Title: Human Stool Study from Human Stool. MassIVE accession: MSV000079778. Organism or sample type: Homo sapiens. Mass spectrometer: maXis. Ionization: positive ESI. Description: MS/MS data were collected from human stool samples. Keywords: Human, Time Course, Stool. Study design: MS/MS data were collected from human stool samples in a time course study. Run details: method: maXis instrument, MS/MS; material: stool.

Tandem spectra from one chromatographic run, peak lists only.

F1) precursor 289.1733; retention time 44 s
(100.0759 | 0.142)
(101.0605 | 0.126)
(106.0645 | 0.123)
(108.0475 | 0.119)
(122.0607 | 0.138)
(126.0919 | 0.144)
(129.1005 | 0.133)
(132.0789 | 0.221)
(136.0720 | 0.187)
(139.0409 | 0.142)
(144.0698 | 0.115)
(144.0999 | 0.192)
(154.0865 | 0.121)
(160.0835 | 0.119)
(166.0838 | 0.124)
(173.1241 | 0.147)
(189.1235 | 0.251)
(196.1040 | 0.140)
(214.0956 | 0.158)
(215.0864 | 0.150)
(215.1313 | 0.126)
(228.0905 | 0.150)
(229.1114 | 0.169)
(243.1113 | 0.177)
(244.0989 | 0.144)
(272.1143 | 0.160)
(275.1111 | 0.128)
(289.1751 | 1.000)

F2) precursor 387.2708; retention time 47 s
(102.0538 | 0.260)
(110.0703 | 0.369)
(112.0873 | 0.426)
(129.1025 | 0.407)
(139.0346 | 0.248)
(143.1147 | 0.286)
(150.0928 | 0.231)
(157.1087 | 0.260)
(157.1340 | 0.287)
(169.1321 | 0.325)
(185.1345 | 0.235)
(187.1082 | 0.535)
(196.1424 | 0.354)
(197.1284 | 0.406)
(203.1357 | 0.344)
(211.1551 | 0.563)
(213.0805 | 0.237)
(225.1683 | 0.325)
(228.1793 | 0.284)
(231.1710 | 0.241)
(256.1805 | 0.255)
(257.1619 | 0.535)
(274.1823 | 0.722)
(288.0976 | 0.290)
(370.2438 | 0.255)
(385.1934 | 0.375)
(385.2531 | 0.240)
(387.2718 | 1.000)

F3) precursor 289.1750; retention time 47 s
(100.0766 | 0.146)
(101.0628 | 0.256)
(110.0707 | 0.167)
(121.0797 | 0.127)
(126.0918 | 0.117)
(129.1040 | 0.177)
(130.0635 | 0.103)
(131.0558 | 0.105)
(131.0817 | 0.116)
(132.0812 | 0.135)
(143.1181 | 0.192)
(150.0963 | 0.102)
(151.0886 | 0.113)
(153.1048 | 0.105)
(160.0766 | 0.118)
(164.0373 | 0.103)
(166.0838 | 0.114)
(178.0981 | 0.185)
(179.0860 | 0.108)
(186.0968 | 0.111)
(189.1222 | 0.184)
(196.1060 | 0.225)
(200.0983 | 0.121)
(214.0870 | 0.118)
(230.0792 | 0.142)
(244.0917 | 0.128)
(254.1215 | 0.150)
(289.1747 | 1.000)

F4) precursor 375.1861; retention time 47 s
(101.0697 | 0.169)
(120.0804 | 0.235)
(127.0973 | 0.157)
(129.1023 | 0.255)
(130.0490 | 0.366)
(131.0512 | 0.173)
(141.0547 | 0.163)
(143.1190 | 0.181)
(146.0918 | 0.212)
(147.0757 | 0.236)
(157.0569 | 0.230)
(168.0956 | 0.185)
(171.0824 | 0.188)
(173.1270 | 0.185)
(181.0618 | 0.394)
(183.0876 | 0.230)
(183.1097 | 0.202)
(185.0515 | 0.174)
(197.1284 | 0.166)
(204.0632 | 0.177)
(209.0603 | 0.276)
(216.1191 | 0.219)
(221.0601 | 0.200)
(226.0836 | 0.210)
(258.1113 | 0.172)
(331.1237 | 0.163)
(373.1715 | 0.259)
(375.1842 | 1.000)

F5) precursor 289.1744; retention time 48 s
(100.0751 | 0.214)
(101.0618 | 0.228)
(107.0485 | 0.135)
(116.0676 | 0.128)
(120.0802 | 0.226)
(123.0446 | 0.112)
(129.1028 | 0.178)
(131.0808 | 0.185)
(132.1014 | 0.126)
(134.0609 | 0.120)
(136.0695 | 0.142)
(141.0692 | 0.164)
(143.1172 | 0.229)
(146.0818 | 0.120)
(152.0682 | 0.144)
(153.0638 | 0.161)
(164.0692 | 0.164)
(171.0693 | 0.112)
(173.1276 | 0.120)
(174.0861 | 0.122)
(189.1211 | 0.294)
(196.1025 | 0.114)
(214.0843 | 0.215)
(230.0742 | 0.124)
(244.0991 | 0.129)
(272.0902 | 0.184)
(274.1074 | 0.127)
(289.1741 | 1.000)

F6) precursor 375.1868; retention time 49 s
(102.0542 | 0.256)
(110.0712 | 0.184)
(129.0988 | 0.157)
(130.0489 | 0.389)
(132.0991 | 0.193)
(136.0388 | 0.192)
(146.0919 | 0.307)
(147.0751 | 0.248)
(152.0692 | 0.156)
(157.0625 | 0.218)
(166.0937 | 0.156)
(168.0998 | 0.201)
(169.0561 | 0.166)
(172.1153 | 0.182)
(181.0590 | 0.208)
(183.0880 | 0.185)
(187.0997 | 0.162)
(196.0923 | 0.195)
(198.0875 | 0.170)
(199.0712 | 0.254)
(209.0543 | 0.164)
(212.0937 | 0.203)
(216.0952 | 0.284)
(217.0946 | 0.184)
(244.1060 | 0.182)
(330.1563 | 0.168)
(373.1829 | 0.214)
(375.1867 | 1.000)

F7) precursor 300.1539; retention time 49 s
(107.0613 | 0.169)
(108.0669 | 0.277)
(109.0723 | 0.052)
(129.1011 | 0.054)
(136.0684 | 0.048)
(144.1019 | 0.075)
(153.1004 | 0.048)
(156.1005 | 0.045)
(166.0859 | 0.048)
(169.0642 | 0.101)
(180.1008 | 0.055)
(181.0997 | 0.044)
(182.0934 | 0.046)
(185.0809 | 0.524)
(185.1641 | 0.123)
(186.0880 | 1.000)
(187.1026 | 0.111)
(194.0787 | 0.050)
(204.0302 | 0.201)
(219.0435 | 0.114)
(221.0576 | 0.677)
(222.0617 | 0.063)
(223.0534 | 0.104)
(240.0889 | 0.076)
(243.1234 | 0.055)
(282.1418 | 0.078)
(284.0968 | 0.044)
(300.1569 | 0.107)

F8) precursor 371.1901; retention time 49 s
(98.1006 | 0.114)
(110.0722 | 0.182)
(111.0547 | 0.130)
(127.0386 | 0.117)
(130.0494 | 0.188)
(130.0880 | 0.122)
(141.0680 | 0.121)
(146.0909 | 0.260)
(147.0759 | 0.167)
(162.0580 | 0.117)
(166.0868 | 0.138)
(170.0740 | 0.163)
(178.0931 | 0.131)
(189.1048 | 0.132)
(193.0946 | 0.177)
(198.0836 | 0.172)
(199.1804 | 0.179)
(200.1039 | 0.214)
(226.1111 | 0.121)
(239.1230 | 0.120)
(250.1074 | 0.116)
(252.1320 | 0.132)
(269.1219 | 0.124)
(269.1436 | 0.123)
(310.1547 | 0.112)
(353.1823 | 0.151)
(369.1658 | 0.242)
(371.1912 | 1.000)

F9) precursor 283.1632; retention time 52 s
(110.0705 | 0.271)
(119.0500 | 0.253)
(120.0803 | 0.337)
(129.1004 | 0.214)
(135.0930 | 0.380)
(136.0745 | 0.738)
(137.0699 | 0.297)
(140.0707 | 0.214)
(146.0580 | 0.429)
(152.0730 | 0.266)
(160.0778 | 0.244)
(163.1239 | 0.335)
(165.0578 | 0.211)
(166.0909 | 0.280)
(167.0853 | 0.251)
(180.1021 | 0.216)
(182.0820 | 0.279)
(183.1114 | 0.562)
(188.0718 | 0.300)
(193.0963 | 0.214)
(194.0823 | 0.285)
(213.1208 | 0.256)
(220.1049 | 0.314)
(223.1385 | 0.213)
(235.1054 | 0.211)
(236.1284 | 0.239)
(265.1258 | 0.245)
(283.1633 | 1.000)

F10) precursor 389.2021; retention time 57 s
(102.0547 | 0.545)
(127.0501 | 0.326)
(129.1016 | 0.534)
(130.0522 | 0.457)
(136.0759 | 0.388)
(140.1104 | 0.450)
(146.0596 | 0.399)
(147.0764 | 0.419)
(158.1176 | 0.459)
(159.0727 | 0.428)
(164.1027 | 0.333)
(167.0804 | 0.681)
(173.0865 | 0.322)
(195.0733 | 0.342)
(197.1273 | 0.430)
(206.0798 | 0.373)
(212.0988 | 0.767)
(213.0852 | 0.319)
(224.0975 | 0.395)
(227.1004 | 0.368)
(243.1337 | 0.750)
(244.1406 | 0.359)
(288.2059 | 0.330)
(375.1780 | 0.339)
(387.1717 | 0.501)
(387.2075 | 0.439)
(387.2760 | 0.348)
(389.2018 | 1.000)

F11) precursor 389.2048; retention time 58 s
(129.0682 | 0.329)
(129.1013 | 0.427)
(130.0483 | 0.345)
(136.0751 | 0.335)
(147.1112 | 0.306)
(152.0709 | 0.316)
(155.0848 | 0.278)
(158.1159 | 0.292)
(163.0613 | 0.320)
(167.0812 | 0.526)
(172.1142 | 0.443)
(173.0923 | 0.394)
(187.1068 | 0.278)
(188.0705 | 0.494)
(195.0718 | 0.557)
(198.1176 | 0.331)
(212.1026 | 0.529)
(222.1046 | 0.353)
(228.1648 | 0.323)
(230.1343 | 0.363)
(257.1674 | 0.284)
(258.1054 | 0.339)
(271.1294 | 0.412)
(274.1385 | 0.282)
(371.1896 | 0.280)
(387.1978 | 0.310)
(387.2670 | 0.306)
(389.2048 | 1.000)

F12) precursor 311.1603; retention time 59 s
(94.0236 | 0.299)
(101.0583 | 0.468)
(112.0770 | 0.532)
(120.0797 | 1.000)
(129.1011 | 0.331)
(136.0777 | 0.789)
(154.0851 | 0.549)
(164.1015 | 0.299)
(165.1046 | 0.319)
(166.0936 | 0.323)
(169.1357 | 0.306)
(187.0807 | 0.297)
(190.0848 | 0.343)
(195.0684 | 0.588)
(200.1076 | 0.500)
(210.1053 | 0.380)
(211.1065 | 0.596)
(213.1177 | 0.338)
(217.1145 | 0.319)
(225.1260 | 0.311)
(235.1375 | 0.358)
(236.0928 | 0.299)
(239.0804 | 0.397)
(245.1250 | 0.355)
(246.1158 | 0.309)
(247.1479 | 0.402)
(254.1049 | 0.373)
(296.0893 | 0.302)

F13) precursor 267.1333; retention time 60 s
(107.0476 | 0.446)
(120.0806 | 0.982)
(121.0879 | 0.443)
(124.0683 | 0.645)
(129.1049 | 0.413)
(131.9793 | 0.488)
(136.0394 | 0.385)
(136.0787 | 0.732)
(138.0954 | 0.398)
(138.1258 | 0.385)
(139.0897 | 0.425)
(146.0950 | 0.395)
(147.0931 | 0.527)
(152.0680 | 0.584)
(156.0752 | 0.705)
(162.0626 | 0.385)
(165.1032 | 1.000)
(166.0864 | 0.657)
(167.0836 | 0.717)
(175.1175 | 0.590)
(176.0653 | 0.410)
(176.1049 | 0.566)
(211.1519 | 0.389)
(221.1286 | 0.473)
(222.1141 | 0.398)
(251.1350 | 0.642)
(265.1548 | 0.949)
(267.1322 | 0.729)

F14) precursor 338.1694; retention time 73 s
(120.0791 | 1.000)
(125.0596 | 0.156)
(127.0615 | 0.145)
(129.1015 | 0.334)
(136.0756 | 0.183)
(146.0589 | 0.140)
(149.1086 | 0.154)
(151.0830 | 0.235)
(165.0558 | 0.169)
(173.0630 | 0.181)
(173.0887 | 0.154)
(176.0768 | 0.184)
(186.1098 | 0.140)
(194.0988 | 0.168)
(203.0835 | 0.134)
(217.1024 | 0.141)
(230.1313 | 0.267)
(234.1178 | 0.209)
(242.0909 | 0.150)
(245.0479 | 0.134)
(246.1190 | 0.179)
(258.1260 | 0.327)
(276.1334 | 0.258)
(277.0982 | 0.154)
(281.1520 | 0.136)
(300.1285 | 0.172)
(336.1469 | 0.248)
(338.1660 | 0.205)

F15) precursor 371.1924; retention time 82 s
(129.1006 | 0.131)
(130.0506 | 0.067)
(132.0778 | 0.055)
(146.0937 | 0.096)
(147.0747 | 0.148)
(148.0655 | 0.106)
(151.0876 | 0.063)
(161.0877 | 0.074)
(166.1001 | 0.075)
(179.0835 | 0.056)
(185.1627 | 0.106)
(187.1093 | 0.128)
(203.0681 | 0.065)
(208.1011 | 0.091)
(224.0937 | 0.111)
(230.0759 | 0.071)
(239.1007 | 0.056)
(261.1469 | 0.069)
(270.1401 | 0.070)
(271.0684 | 0.074)
(282.1046 | 0.058)
(294.1101 | 0.075)
(295.1888 | 0.057)
(297.1158 | 0.055)
(311.1606 | 0.087)
(353.1824 | 0.089)
(369.1718 | 0.078)
(371.1931 | 1.000)

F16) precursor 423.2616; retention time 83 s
(110.0740 | 0.238)
(112.0886 | 0.251)
(114.0580 | 0.189)
(120.0809 | 0.416)
(123.0430 | 0.179)
(129.1026 | 0.548)
(130.0560 | 0.183)
(136.0762 | 1.000)
(137.0761 | 0.211)
(170.0602 | 0.176)
(179.0336 | 0.178)
(188.0730 | 0.183)
(195.0861 | 0.211)
(206.1212 | 0.186)
(214.1094 | 0.514)
(225.1551 | 0.184)
(233.1057 | 0.194)
(243.0719 | 0.285)
(249.1610 | 0.260)
(250.1030 | 0.179)
(259.1017 | 0.176)
(275.1436 | 0.213)
(277.1537 | 0.201)
(361.1457 | 0.201)
(365.1229 | 0.196)
(406.1312 | 0.178)
(408.1761 | 0.198)
(421.1731 | 0.271)

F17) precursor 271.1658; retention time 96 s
(108.0796 | 0.271)
(110.0700 | 0.383)
(111.0773 | 0.223)
(114.0533 | 0.213)
(124.0801 | 0.223)
(126.0912 | 0.287)
(129.1012 | 0.216)
(136.0792 | 0.381)
(137.0757 | 0.245)
(140.0707 | 0.291)
(144.9145 | 0.193)
(145.0773 | 0.195)
(150.0641 | 0.326)
(151.0808 | 0.241)
(153.1005 | 0.243)
(155.0843 | 0.257)
(164.0649 | 0.289)
(167.0294 | 0.193)
(171.1098 | 0.268)
(176.0721 | 0.287)
(183.0745 | 0.200)
(187.0942 | 0.358)
(188.0279 | 0.248)
(189.0514 | 0.280)
(197.0828 | 0.188)
(207.1108 | 0.190)
(252.1353 | 0.335)
(271.1633 | 1.000)

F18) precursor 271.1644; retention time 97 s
(106.0614 | 0.194)
(108.0806 | 0.177)
(110.0740 | 0.275)
(126.0912 | 0.162)
(129.1008 | 0.491)
(133.0625 | 0.183)
(136.0768 | 0.365)
(136.1126 | 0.188)
(138.0871 | 0.154)
(146.0668 | 0.190)
(154.0865 | 0.179)
(158.0874 | 0.179)
(165.0895 | 0.169)
(166.0844 | 0.183)
(166.1230 | 0.168)
(167.0478 | 0.219)
(176.1088 | 0.194)
(194.1166 | 0.222)
(208.1001 | 0.224)
(210.0835 | 0.260)
(210.1139 | 0.219)
(215.0921 | 0.183)
(227.0638 | 0.190)
(234.1245 | 0.328)
(242.1893 | 0.173)
(254.1619 | 0.171)
(269.1504 | 0.205)
(271.1671 | 1.000)

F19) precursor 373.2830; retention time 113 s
(100.8749 | 0.129)
(120.0793 | 0.138)
(129.1028 | 0.522)
(136.0708 | 0.171)
(153.1103 | 0.168)
(157.1328 | 0.141)
(165.0600 | 0.148)
(178.0776 | 0.145)
(184.1046 | 0.123)
(196.1112 | 0.161)
(197.1604 | 0.211)
(198.1650 | 0.149)
(199.0011 | 0.161)
(199.1787 | 0.278)
(207.1451 | 0.126)
(210.1048 | 0.126)
(226.0656 | 0.129)
(254.1132 | 0.207)
(258.1620 | 0.164)
(273.1480 | 0.134)
(328.1707 | 0.123)
(336.1670 | 0.149)
(353.1446 | 0.126)
(353.1827 | 0.153)
(354.1202 | 0.138)
(371.1914 | 1.000)
(371.2590 | 0.129)
(373.2859 | 0.212)

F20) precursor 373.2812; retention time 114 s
(95.0843 | 0.127)
(110.0749 | 0.170)
(124.0859 | 0.164)
(126.0733 | 0.188)
(129.1031 | 0.971)
(134.0588 | 0.163)
(136.0758 | 0.148)
(157.1325 | 0.344)
(184.0967 | 0.216)
(186.0883 | 0.191)
(195.0763 | 0.131)
(199.1758 | 0.345)
(210.0931 | 0.152)
(210.1101 | 0.138)
(213.1084 | 0.159)
(214.1098 | 0.143)
(221.0281 | 0.191)
(229.1525 | 0.201)
(242.1870 | 0.199)
(248.1343 | 0.167)
(261.1403 | 0.155)
(271.1393 | 0.131)
(284.1014 | 0.131)
(313.1284 | 0.217)
(326.2177 | 0.163)
(346.1776 | 0.130)
(355.1926 | 0.138)
(371.1918 | 1.000)

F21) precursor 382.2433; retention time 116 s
(110.0715 | 0.964)
(120.0811 | 0.275)
(121.0618 | 0.205)
(129.1019 | 0.385)
(135.0434 | 0.200)
(136.0784 | 0.306)
(148.1169 | 0.166)
(155.0726 | 0.231)
(163.0915 | 0.185)
(178.1330 | 0.511)
(179.1397 | 0.283)
(188.0715 | 0.160)
(190.1023 | 0.229)
(195.1112 | 0.173)
(200.0697 | 0.185)
(207.1131 | 0.316)
(216.1340 | 0.200)
(223.1563 | 1.000)
(236.1378 | 0.158)
(242.0376 | 0.163)
(251.1529 | 0.204)
(254.1063 | 0.270)
(266.0970 | 0.160)
(269.1612 | 0.160)
(278.1502 | 0.165)
(363.1364 | 0.239)
(380.1358 | 0.173)
(380.1882 | 0.302)

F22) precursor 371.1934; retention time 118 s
(120.0831 | 0.164)
(129.1029 | 0.485)
(130.0863 | 0.155)
(136.0767 | 0.310)
(137.0740 | 0.182)
(138.0940 | 0.172)
(142.0857 | 0.154)
(143.1194 | 0.192)
(148.0580 | 0.155)
(154.0474 | 0.145)
(162.0937 | 0.152)
(165.1001 | 0.175)
(166.0837 | 0.145)
(168.0868 | 0.164)
(178.0870 | 0.148)
(190.0895 | 0.155)
(197.1647 | 0.155)
(206.0817 | 0.161)
(208.0954 | 0.174)
(211.1193 | 0.151)
(221.1009 | 0.144)
(224.1359 | 0.144)
(224.1858 | 0.159)
(311.1332 | 0.182)
(311.1708 | 0.243)
(360.2472 | 0.175)
(369.2145 | 0.168)
(371.1952 | 1.000)

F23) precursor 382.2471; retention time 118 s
(110.0719 | 1.000)
(120.0844 | 0.188)
(136.0765 | 0.429)
(140.0694 | 0.227)
(174.1083 | 0.219)
(178.1349 | 0.828)
(179.1360 | 0.370)
(182.0818 | 0.245)
(183.0368 | 0.188)
(189.0912 | 0.249)
(190.0910 | 0.182)
(206.0853 | 0.202)
(206.1284 | 0.219)
(213.0938 | 0.243)
(223.1523 | 0.986)
(246.1181 | 0.283)
(250.1222 | 0.237)
(251.0992 | 0.192)
(260.0893 | 0.194)
(262.1116 | 0.213)
(269.1537 | 0.217)
(278.1410 | 0.196)
(320.1323 | 0.178)
(322.0107 | 0.188)
(335.1171 | 0.211)
(365.1781 | 0.233)
(380.1178 | 0.283)
(380.1536 | 0.289)

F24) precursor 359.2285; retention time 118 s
(111.0458 | 0.271)
(116.0722 | 0.703)
(118.0656 | 0.291)
(129.0673 | 0.810)
(131.0494 | 0.327)
(131.0822 | 0.262)
(136.0752 | 0.427)
(138.0916 | 0.362)
(152.1033 | 0.628)
(154.0463 | 0.318)
(155.1177 | 0.289)
(157.1107 | 0.253)
(180.1051 | 0.253)
(182.1281 | 0.515)
(183.1126 | 0.515)
(187.1090 | 0.264)
(196.1431 | 1.000)
(197.1275 | 0.821)
(210.1256 | 0.253)
(214.0854 | 0.255)
(214.1572 | 0.266)
(215.1412 | 0.620)
(230.0830 | 0.271)
(231.1617 | 0.269)
(240.1213 | 0.253)
(310.0567 | 0.257)
(357.1487 | 0.304)
(357.1887 | 0.282)

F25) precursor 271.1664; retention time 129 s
(93.0616 | 0.060)
(94.0647 | 0.108)
(98.0975 | 0.104)
(100.0752 | 0.100)
(101.0609 | 0.087)
(107.0501 | 0.056)
(109.0775 | 0.049)
(110.0620 | 0.068)
(112.0769 | 0.064)
(126.0917 | 0.067)
(129.1028 | 0.056)
(136.0760 | 0.135)
(137.0717 | 0.056)
(138.0937 | 0.063)
(152.0745 | 0.053)
(153.1037 | 0.061)
(154.0852 | 0.165)
(166.0919 | 0.054)
(171.1137 | 0.083)
(182.0341 | 0.061)
(198.0919 | 0.058)
(199.0604 | 0.049)
(201.0569 | 0.076)
(215.0833 | 0.061)
(231.0400 | 0.065)
(253.1565 | 0.057)
(254.1700 | 0.049)
(271.1661 | 1.000)

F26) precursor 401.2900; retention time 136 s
(101.0609 | 0.190)
(110.0754 | 0.159)
(112.0887 | 0.253)
(129.1036 | 0.172)
(136.0777 | 0.217)
(156.0744 | 0.166)
(156.1013 | 0.187)
(157.1126 | 0.230)
(171.0696 | 0.209)
(175.1233 | 0.324)
(183.1172 | 0.230)
(183.1492 | 0.375)
(187.1075 | 0.297)
(210.1586 | 0.196)
(215.1416 | 0.205)
(225.1722 | 0.360)
(229.1557 | 0.324)
(230.1663 | 0.199)
(245.1871 | 0.172)
(252.1104 | 0.189)
(270.1295 | 0.233)
(271.1810 | 0.161)
(288.2034 | 0.253)
(289.2112 | 0.169)
(299.1566 | 0.190)
(384.2680 | 0.201)
(399.2144 | 1.000)
(401.2866 | 0.671)

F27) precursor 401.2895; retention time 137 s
(112.0870 | 0.227)
(114.0663 | 0.270)
(118.0912 | 0.236)
(129.1030 | 0.378)
(130.0686 | 0.213)
(136.0756 | 0.491)
(143.1207 | 0.285)
(155.0733 | 0.230)
(157.1057 | 0.303)
(165.0662 | 0.176)
(175.1162 | 0.248)
(183.1467 | 0.213)
(187.1095 | 0.412)
(193.0982 | 0.303)
(201.1229 | 0.221)
(215.1422 | 0.413)
(225.1747 | 0.525)
(229.1547 | 0.307)
(230.1611 | 0.209)
(242.2004 | 0.202)
(270.1196 | 0.292)
(271.1822 | 0.237)
(278.1028 | 0.193)
(288.2026 | 0.497)
(299.1617 | 0.318)
(384.2723 | 0.175)
(399.2142 | 1.000)
(401.2865 | 0.536)

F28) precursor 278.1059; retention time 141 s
(129.1036 | 0.166)
(136.0772 | 0.163)
(137.0660 | 0.381)
(146.0597 | 0.278)
(146.0931 | 0.182)
(147.0607 | 0.200)
(147.0938 | 0.310)
(148.0924 | 0.189)
(149.0247 | 0.168)
(149.0695 | 0.157)
(157.1055 | 0.173)
(159.0889 | 0.157)
(165.0522 | 0.174)
(174.0654 | 0.160)
(177.1018 | 0.232)
(186.1284 | 0.315)
(187.1356 | 0.163)
(190.0853 | 0.211)
(201.0910 | 0.157)
(202.0870 | 0.162)
(214.1233 | 0.211)
(216.0971 | 0.222)
(232.1357 | 1.000)
(232.1919 | 0.171)
(233.1284 | 0.162)
(260.1256 | 0.573)
(261.1286 | 0.186)
(262.1048 | 0.192)

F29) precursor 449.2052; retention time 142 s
(110.0763 | 0.145)
(120.0821 | 0.172)
(132.0892 | 0.100)
(136.0755 | 0.115)
(146.0631 | 0.096)
(173.1257 | 0.163)
(175.0846 | 0.099)
(179.0756 | 0.090)
(185.0802 | 0.101)
(187.1014 | 0.090)
(199.1115 | 0.096)
(200.1317 | 0.097)
(201.1259 | 0.167)
(207.1135 | 0.114)
(213.0746 | 0.126)
(215.1359 | 0.144)
(222.1254 | 0.093)
(245.1436 | 0.099)
(246.1215 | 0.111)
(246.1811 | 0.101)
(283.1267 | 0.120)
(283.1767 | 0.099)
(290.1261 | 0.095)
(299.1523 | 0.107)
(322.1509 | 0.110)
(430.1837 | 0.092)
(447.1768 | 0.140)
(449.2033 | 1.000)

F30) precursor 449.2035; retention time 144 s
(104.0556 | 0.097)
(120.0825 | 0.104)
(129.0650 | 0.101)
(129.1007 | 0.096)
(136.0738 | 0.180)
(143.0830 | 0.092)
(165.1393 | 0.083)
(173.1281 | 0.126)
(179.0907 | 0.082)
(197.1291 | 0.091)
(202.0950 | 0.094)
(203.1178 | 0.102)
(216.1074 | 0.086)
(217.1404 | 0.094)
(237.1535 | 0.098)
(241.0863 | 0.102)
(245.1215 | 0.142)
(246.1297 | 0.112)
(247.1019 | 0.083)
(270.1440 | 0.121)
(272.0990 | 0.086)
(311.1472 | 0.088)
(313.1454 | 0.083)
(345.1443 | 0.088)
(431.1763 | 0.087)
(447.2106 | 0.119)
(447.2542 | 0.086)
(449.2012 | 1.000)
